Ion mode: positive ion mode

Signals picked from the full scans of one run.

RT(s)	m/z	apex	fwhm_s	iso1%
962	596.594	1.1e2	9	-
962	421.345	1.1e2	29	-
962	577.540	9.6e1	7	-
962	561.491	8.9e1	5	-
962	313.234	6.2e1	24	-
962	458.347	3.9e1	5	-
962	686.183	3.0e1	3	-
962	540.537	1.2e2	28	-
962	584.486	1.1e2	16	-
962	646.611	1.0e2	21	-
962	425.366	9.6e1	10	-
962	443.325	8.0e1	4	-
962	617.462	7.5e1	5	-
962	663.645	5.7e1	4	-
962	102.087	4.9e1	4	-
962	630.455	4.5e1	5	-
962	351.269	4.1e1	5	-
963	574.516	1.2e2	10	-
963	396.326	1.0e2	8	-
963	660.626	8.5e1	8	-
963	545.465	8.5e1	5	-
963	530.435	8.2e1	5	-
963	498.493	8.1e1	24	-
963	457.339	6.9e1	4	-
963	714.560	6.7e1	5	-
963	407.330	6.2e1	9	-
963	474.387	6.2e1	7	-
963	223.985	5.5e1	9	-
963	393.315	5.0e1	5	-
963	285.297	4.9e1	7	-
963	652.677	4.9e1	3	-
963	420.335	4.3e1	6	-
963	577.377	3.9e1	4	-
963	472.374	3.8e1	4	-
963	366.313	1.1e2	11	-
963	629.520	8.7e1	4	-
963	483.451	7.6e1	3	-
963	367.302	7.4e1	19	-
963	556.563	4.4e1	4	-
963	513.506	4.2e1	7	-
963	375.270	4.0e1	4	-
963	215.124	3.5e1	7	-
964	648.626	1.2e2	20	52
964	634.611	1.2e2	36	-
964	681.439	9.7e1	6	43
964	646.605	9.6e1	4	-
964	650.645	9.3e1	14	-
964	632.591	8.9e1	5	-
964	462.386	8.0e1	7	-
964	460.363	6.8e1	15	-
964	217.102	5.5e1	8	-
964	484.487	5.5e1	3	-
964	692.688	5.0e1	4	-
964	716.535	4.1e1	3	-
964	716.685	3.5e1	8	-
965	424.362	1.3e2	12	-
965	702.525	1.0e2	4	-
965	422.365	8.3e1	3	-
965	626.566	7.7e1	3	-
965	611.477	6.9e1	7	-
965	690.678	5.8e1	14	-
965	569.573	5.1e1	9	-
965	341.276	4.5e1	9	-
965	381.323	4.4e1	3	-
965	677.660	3.1e1	6	-
965	656.554	1.3e2	12	55
965	437.368	1.2e2	11	-
965	603.518	1.1e2	5	-
965	557.444	1.1e2	5	-
965	541.433	9.8e1	5	-
965	585.475	8.7e1	4	-
965	464.408	8.4e1	7	-
965	686.556	8.1e1	8	-
965	490.420	7.8e1	5	-
965	448.367	7.0e1	10	-
965	671.565	6.7e1	8	-
965	273.162	6.4e1	10	-
965	704.687	5.6e1	6	-
965	523.382	5.5e1	3	-
965	595.591	5.5e1	5	-
965	677.644	5.0e1	8	-
965	141.983	4.8e1	12	-
965	717.563	4.4e1	5	-
965	588.409	4.0e1	7	-
965	229.137	3.3e1	8	-
966	658.507	1.2e2	5	-
966	426.386	1.1e2	14	-
966	357.257	1.1e2	10	-
966	605.550	1.1e2	4	-
966	602.552	1.1e2	15	-
966	575.523	6.9e1	5	-
966	417.303	4.5e1	2	-
966	405.318	3.7e1	4	-
966	447.357	1.3e2	30	-
966	449.372	1.3e2	50	-
966	451.382	1.3e2	8	-
966	453.395	1.3e2	14	-
966	513.410	1.2e2	10	-
966	433.346	1.0e2	7	-
966	555.455	1.0e2	7	-
966	411.359	9.1e1	5	-
966	582.585	8.8e1	7	-
966	676.651	8.4e1	3	-
966	596.605	8.3e1	8	-
966	616.451	7.7e1	4	-
966	399.302	6.9e1	3	-
966	483.365	5.9e1	4	-
966	375.267	3.7e1	4	-
966	610.188	3.6e1	5	-
967	601.499	1.2e2	8	-
967	571.458	1.2e2	6	-
967	467.416	1.2e2	10	-
967	546.482	1.2e2	4	-
967	480.430	1.1e2	9	-
967	469.426	9.4e1	5	-
967	641.529	9.2e1	9	-
967	439.386	8.7e1	6	-
967	455.346	5.4e1	4	-
967	707.490	4.7e1	4	-
967	702.683	4.2e1	4	-
967	570.591	3.1e1	5	-
967	557.450	1.3e2	19	-
967	579.547	9.9e1	3	-
967	488.387	8.5e1	6	-
967	502.413	7.8e1	7	-
967	511.487	7.6e1	6	-
967	408.355	6.9e1	12	-
967	462.391	6.2e1	5	-
967	712.636	5.2e1	4	-
967	692.680	5.1e1	3	-
967	683.582	4.9e1	6	-
967	706.690	4.2e1	4	-
968	618.587	1.2e2	4	-
968	452.396	1.1e2	6	-
968	547.478	1.1e2	3	-
968	581.573	9.8e1	7	-
968	638.622	8.9e1	2	-
968	598.504	8.8e1	3	-
968	558.483	8.8e1	15	-
968	455.414	7.4e1	4	-
968	660.480	5.8e1	12	-
968	495.356	4.5e1	5	-
968	508.467	1.2e2	9	-
968	568.567	1.2e2	23	-
968	461.372	1.2e2	13	-
968	437.374	1.1e2	8	-
968	492.432	1.0e2	10	-
968	504.432	9.6e1	32	-
968	613.496	9.3e1	3	-
968	652.659	6.6e1	4	-
968	243.878	5.3e1	3	-
968	103.956	5.3e1	63	-
968	338.335	5.1e1	10	-
968	102.092	4.4e1	6	-
969	357.252	1.1e2	3	-
969	478.418	9.9e1	39	-
969	646.602	9.4e1	4	-
969	457.347	7.5e1	4	-
969	486.384	6.9e1	15	-
969	555.549	5.2e1	7	-
969	395.335	4.9e1	4	-
969	666.677	4.8e1	8	-
969	402.286	4.8e1	9	-
969	684.205	3.5e1	7	-
969	622.608	1.3e2	15	-
969	509.468	1.2e2	8	-
969	408.359	7.1e1	8	-
969	653.522	6.0e1	7	-
969	389.282	5.3e1	9	-
969	682.584	4.8e1	6	-
969	688.510	4.3e1	7	-
969	702.663	3.8e1	3	-
970	535.478	1.3e2	9	-
970	588.537	1.2e2	13	-
970	520.473	1.2e2	6	-
970	533.457	1.1e2	4	-
970	422.360	8.0e1	8	-
970	637.626	6.5e1	9	-
970	355.284	5.6e1	7	-
970	790.588	5.3e1	5	-
970	631.588	5.3e1	4	-
970	705.520	4.7e1	7	-
970	282.274	3.2e1	6	-
970	553.532	1.2e2	7	-
970	670.575	1.0e2	5	-
970	642.563	9.2e1	6	-
970	409.348	7.7e1	18	-
970	554.434	7.2e1	4	-
970	284.293	5.4e1	3	-
971	494.448	1.3e2	8	-
971	549.485	1.3e2	3	-
971	466.408	1.1e2	27	-
971	541.440	1.0e2	5	-
971	420.342	4.7e1	9	-
971	352.293	4.3e1	7	-
971	730.538	3.4e1	5	-
971	554.553	1.3e2	50	42
971	574.509	1.3e2	6	-
971	546.488	1.1e2	11	-
971	616.462	1.0e2	9	-
971	471.361	8.3e1	15	-
971	540.430	7.6e1	11	-
971	393.308	6.0e1	9	-
971	542.551	5.9e1	3	-
971	742.630	5.6e1	5	-
971	686.535	5.3e1	3	-
971	458.357	4.5e1	5	-
971	751.521	4.3e1	11	-
971	569.583	4.1e1	5	-
971	405.323	4.0e1	5	-
972	461.370	1.2e2	6	-
972	523.478	1.1e2	6	-
972	662.640	8.4e1	19	-
972	363.275	8.2e1	4	-
972	568.465	7.8e1	5	-
972	474.382	7.5e1	7	-
972	514.419	6.1e1	8	-
972	649.643	5.1e1	5	-
972	351.269	3.8e1	14	-
972	527.423	1.3e2	10	-
972	587.477	1.1e2	5	-
972	632.597	1.0e2	20	-
972	555.447	9.5e1	11	-
972	464.400	9.3e1	36	-
972	655.544	8.1e1	12	-
972	353.283	6.3e1	31	-
972	625.512	6.1e1	6	-
972	472.369	5.6e1	6	-
972	697.592	5.5e1	4	-
972	537.401	4.8e1	6	-
972	338.339	4.8e1	17	-
972	658.635	4.5e1	4	-
972	223.983	4.3e1	6	-
972	319.294	4.2e1	3	-
972	610.170	3.8e1	4	-
973	604.555	1.3e2	7	-
973	620.591	1.3e2	9	-
973	618.579	1.2e2	6	-
973	453.403	1.1e2	6	-
973	530.444	1.0e2	13	-
973	419.331	8.3e1	5	-
973	429.316	8.3e1	6	-
973	597.493	8.0e1	5	-
973	427.381	7.6e1	6	-
973	647.587	6.6e1	5	-
973	394.340	6.6e1	10	-
973	381.310	5.0e1	4	-
973	223.989	4.3e1	6	-
973	459.352	1.3e2	14	-
973	646.616	1.0e2	15	-
973	582.578	9.9e1	4	-
973	380.319	8.7e1	9	-
973	512.508	7.9e1	10	-
973	669.558	7.4e1	6	-
973	446.342	7.0e1	6	-
973	243.882	5.2e1	11	-
973	597.599	4.8e1	7	-
973	542.561	3.4e1	5	-
973	284.905	3.1e1	5	-
974	499.387	1.2e2	4	-
974	549.498	1.1e2	3	-
974	490.412	1.1e2	19	-
974	492.436	1.0e2	12	-
974	433.344	9.8e1	9	-
974	518.447	9.8e1	18	-
974	676.656	7.2e1	6	-
974	412.369	6.7e1	14	-
974	674.649	6.3e1	8	-
974	672.628	5.3e1	6	-
974	695.583	4.4e1	3	-
974	534.477	1.2e2	7	-
974	560.498	1.1e2	19	-
974	670.566	9.8e1	7	-
974	559.486	7.7e1	3	-
974	313.232	6.1e1	8	-
974	767.510	3.0e1	5	-
975	522.485	1.3e2	17	-
975	463.383	1.3e2	8	-
975	521.461	1.2e2	12	-
975	501.403	1.1e2	15	-
975	581.568	8.7e1	9	-
975	368.307	6.0e1	12	-
975	407.326	5.9e1	4	-
975	727.624	4.8e1	7	-
975	395.333	4.5e1	6	-
975	733.555	4.0e1	6	-
975	501.407	1.2e2	4	53
975	702.534	1.1e2	18	-
975	583.482	8.8e1	6	-
975	457.343	8.0e1	7	-
975	698.605	7.4e1	5	-
975	498.492	7.0e1	5	-
975	397.336	6.9e1	15	-
975	663.468	6.6e1	9	-
975	419.323	6.1e1	6	-
975	355.289	5.9e1	11	-
975	385.282	5.4e1	10	-
975	420.351	4.5e1	6	-
975	704.528	4.1e1	4	-
975	760.567	3.5e1	4	-
975	686.188	3.4e1	5	-
976	589.506	1.3e2	7	-
976	481.434	1.2e2	10	-
976	357.257	1.2e2	9	-
976	496.467	1.1e2	4	-
976	495.443	1.0e2	5	-
976	714.588	8.9e1	4	-
976	541.442	8.4e1	3	-
976	273.162	8.2e1	7	-
976	291.251	5.8e1	15	-
976	186.982	5.2e1	4	-
976	740.625	4.8e1	3	-
976	720.713	4.1e1	6	-
976	470.353	4.0e1	4	-
976	382.326	3.6e1	4	-
976	517.425	1.2e2	8	-
976	451.384	1.2e2	16	-
976	499.394	1.1e2	4	48
976	588.521	1.1e2	10	-
976	439.382	1.0e2	8	-
976	641.526	8.9e1	7	-
976	516.421	7.4e1	5	-
976	354.283	7.0e1	19	-
976	621.600	6.5e1	6	-
976	704.691	4.7e1	8	-
977	593.530	1.3e2	5	-
977	520.463	1.2e2	4	-
977	545.445	1.2e2	5	-
977	532.460	1.2e2	12	-
977	636.625	1.0e2	9	-
977	684.582	9.5e1	22	-
977	540.430	9.4e1	3	-
977	476.402	8.5e1	12	-
977	689.539	6.2e1	5	-
977	537.410	5.8e1	7	-
977	352.301	4.1e1	7	-
977	387.269	3.6e1	4	-
977	590.548	1.3e2	4	-
977	506.449	1.2e2	38	-
977	461.375	1.2e2	12	-
977	494.454	1.1e2	11	-
977	443.329	1.0e2	29	-
977	650.629	9.1e1	5	-
977	539.525	8.3e1	5	-
977	553.441	7.5e1	4	-
977	367.305	7.3e1	3	-
977	553.544	7.1e1	4	-
977	630.474	6.7e1	11	-
977	652.653	6.4e1	4	-
977	683.560	5.8e1	9	-
977	460.372	5.5e1	6	-
977	392.304	4.6e1	5	-
978	512.406	1.3e2	41	-
978	537.497	1.0e2	8	-
978	425.370	9.4e1	11	-
978	422.361	7.3e1	4	-
978	643.208	6.0e1	4	140
978	402.292	4.7e1	5	-
978	513.403	1.3e2	10	-
978	527.422	1.3e2	10	-
978	576.537	1.3e2	4	-
978	603.523	1.2e2	6	-
978	545.458	1.1e2	13	-
978	619.561	8.3e1	4	-
978	448.373	7.6e1	5	-
978	273.167	7.4e1	4	-
978	703.544	7.3e1	9	-
978	692.683	5.2e1	7	-
978	716.550	5.0e1	6	-
978	405.324	4.1e1	4	-
978	675.648	3.8e1	3	-
979	569.453	9.9e1	7	-
979	409.348	7.7e1	5	-
979	610.620	7.6e1	5	-
979	488.404	7.3e1	4	-
979	642.210	7.2e1	4	-
979	676.662	6.1e1	12	-
979	336.300	5.9e1	5	-
979	381.320	5.3e1	9	-
979	322.287	3.9e1	5	-
979	384.349	3.8e1	8	-
979	697.427	1.3e2	4	-
979	554.544	1.0e2	9	-
979	411.351	9.7e1	10	-
979	659.518	8.1e1	4	-
979	696.611	5.2e1	4	-
980	379.300	1.2e2	3	-
980	429.309	7.2e1	9	-
980	746.557	6.9e1	10	-
980	394.336	6.9e1	4	-
980	407.331	5.8e1	17	-
980	217.103	5.7e1	14	-
980	682.591	5.7e1	8	-
980	352.295	4.3e1	4	-
980	659.617	3.8e1	5	-
980	538.520	1.3e2	7	-
980	574.518	1.1e2	6	-
980	775.208	3.8e1	3	-
980	748.564	3.3e1	4	-
981	441.355	1.1e2	3	-
